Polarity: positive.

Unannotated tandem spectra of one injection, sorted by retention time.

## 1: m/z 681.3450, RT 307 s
strong (>30%): 681.3473 679.4602
medium (5-30%): 679.3711 679.3260 678.8742 678.4545 678.3982 678.3589 663.3862 584.3389 493.2413 337.2282 321.2379 293.2240 215.1262 184.0737 177.1116 133.0918

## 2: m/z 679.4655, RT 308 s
strong (>30%): 679.4590
medium (5-30%): 677.4260 676.8837 676.4349 676.3938 664.3475 650.8729 642.3044 493.2319 321.1203 277.0999 253.1382 229.1465 215.1283 199.1331 193.1222 173.1327 133.0848

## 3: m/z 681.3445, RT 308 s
strong (>30%): 681.3450 679.4607
medium (5-30%): 679.3887 678.8837 678.3975 620.3831 437.2266 368.2482 353.2764 321.2418 217.1239 215.1294 185.1206 184.0770 145.0900 133.0843 107.0852 89.0615

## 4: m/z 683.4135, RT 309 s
strong (>30%): 681.3494 680.8680 680.4612 680.4014 215.1291
medium (5-30%): 681.4648 681.4258 679.4512 587.8448 582.3646 387.2043 373.2583 269.1037 265.2225 237.1621 229.1461 184.0813 133.0880

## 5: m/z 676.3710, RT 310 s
strong (>30%): 676.3679 674.3901 674.3500 673.3727 216.1310 215.1272
medium (5-30%): 674.5166 673.8782 673.4273 657.3720 442.2614 353.2711 338.2312 309.2053 283.1998 261.2198 191.1115 89.0602

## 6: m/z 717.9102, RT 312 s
strong (>30%): 716.4099 715.4324 715.3723 714.3988 215.1277 184.0744 133.0869
medium (5-30%): 717.9210 714.9242 710.3417 697.4061 458.2747 397.2238 387.2036 347.1982 321.2420 199.1298 180.1082

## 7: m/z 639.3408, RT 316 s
strong (>30%): 639.3345
medium (5-30%): 637.3723 636.8887 636.3281 635.8687 462.2426 451.2248 393.2208 323.2605 323.1133 233.0727 215.1311 177.1114 163.1138 152.1141 135.1171 133.0862 125.0945

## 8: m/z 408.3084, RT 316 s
strong (>30%): 408.3055
medium (5-30%): 406.2886 398.2310 380.1523 375.0625 368.9456 328.6532 301.1038 285.1342 283.1594 236.1594 227.1255 222.0415 195.1247 177.0921 174.0880 160.1071 157.1041

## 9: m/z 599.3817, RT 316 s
strong (>30%): 597.3620 597.3271 596.3530 596.3113 127.0560
medium (5-30%): 597.8189 597.2808 583.3881 578.3497 574.8323 565.3235 457.2299 323.2627 245.1423 227.1281 215.1299 133.1028 101.0611

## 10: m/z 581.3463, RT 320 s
strong (>30%): 579.3483 578.3409 561.3321 534.3480 320.1351 293.2098 263.0876 215.1294 199.1370 171.1029
medium (5-30%): 579.6901 550.8099 466.2825 335.1599 302.1824 250.1433 240.0214 128.0618

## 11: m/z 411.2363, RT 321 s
strong (>30%): 411.2347
medium (5-30%): 409.3470 405.1678 309.1605 255.1164 193.0821 157.1052 121.1046 105.0722
weak (<5%): 408.7469 378.2718 355.2393 293.2075 219.0299 208.0951 176.0726 173.0979 169.0897

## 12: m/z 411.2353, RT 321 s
strong (>30%): 411.2324
medium (5-30%): 409.2980 409.2245 405.1609 367.1824 357.1655 332.1659 293.2157 285.1497 190.0916 189.0908 187.0943 169.0976 147.1158 128.0665 123.1203 97.1033 87.0444
